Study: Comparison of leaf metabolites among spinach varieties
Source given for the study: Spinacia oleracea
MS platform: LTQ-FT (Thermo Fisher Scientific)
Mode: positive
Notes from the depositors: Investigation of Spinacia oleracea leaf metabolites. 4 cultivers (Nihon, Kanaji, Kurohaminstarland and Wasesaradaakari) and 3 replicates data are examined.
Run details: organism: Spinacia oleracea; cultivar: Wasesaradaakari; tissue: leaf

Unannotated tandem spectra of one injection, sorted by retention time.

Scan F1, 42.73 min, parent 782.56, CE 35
Ion m/z	Intensity
500.18	21.64
501.32	24.96
502.30	100.00
503.04	29.39
519.22	28.86
520.31	12.01
521.38	11.74
522.47	15.03
599.32	4.10
640.88	14.78

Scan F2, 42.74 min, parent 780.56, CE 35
Ion m/z	Intensity
500.51	6.77
502.36	100.00
517.83	46.73
519.21	21.47
520.46	32.79
598.06	11.54
688.23	23.95

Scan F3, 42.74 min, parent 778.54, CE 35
Ion m/z	Intensity
317.28	4.79
500.36	100.00
518.46	26.46
637.27	11.86

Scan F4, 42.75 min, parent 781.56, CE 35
Ion m/z	Intensity
500.44	72.66
501.62	75.54
502.42	100.00
503.36	31.98
518.34	78.76
520.29	88.67
521.29	19.07

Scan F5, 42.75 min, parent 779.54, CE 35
Ion m/z	Intensity
464.47	11.68
476.29	13.62
478.60	5.40
500.42	100.00
501.48	4.39
518.31	82.37
519.40	16.41
596.52	5.03

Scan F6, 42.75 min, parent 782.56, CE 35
Ion m/z	Intensity
387.50	26.73
500.81	75.24
501.97	52.05
503.23	100.00
519.99	78.37
520.70	44.31
521.37	37.45
575.74	21.46
610.49	26.20
684.33	20.83

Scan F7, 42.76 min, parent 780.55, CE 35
Ion m/z	Intensity
500.31	100.00
501.14	14.72
502.28	90.53
518.49	32.47
519.38	16.24
520.23	32.98
596.01	6.98
597.90	21.09
641.37	35.91

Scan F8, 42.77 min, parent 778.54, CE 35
Ion m/z	Intensity
441.60	29.15
500.19	100.00
518.32	59.38
595.35	5.15

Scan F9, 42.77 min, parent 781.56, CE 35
Ion m/z	Intensity
446.29	10.44
500.45	79.10
501.33	31.27
502.35	39.55
503.50	79.10
518.20	75.15
519.53	100.00
520.46	71.19
521.43	15.86
597.46	26.88

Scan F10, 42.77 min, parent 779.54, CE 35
Ion m/z	Intensity
351.14	8.83
500.36	100.00
501.28	43.36
518.11	69.63
518.81	22.39
595.30	8.38

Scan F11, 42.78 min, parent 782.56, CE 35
Ion m/z	Intensity
499.93	17.46
500.91	100.00
501.64	38.50
502.32	40.43
503.26	95.65
504.31	11.27
519.56	36.72
521.14	37.52
522.24	18.04
764.13	19.90

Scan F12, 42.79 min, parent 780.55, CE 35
Ion m/z	Intensity
441.54	9.98
500.20	29.93
502.40	100.00
518.33	43.26
519.15	7.77
520.37	53.86
596.32	5.38
597.60	29.83
617.61	19.64
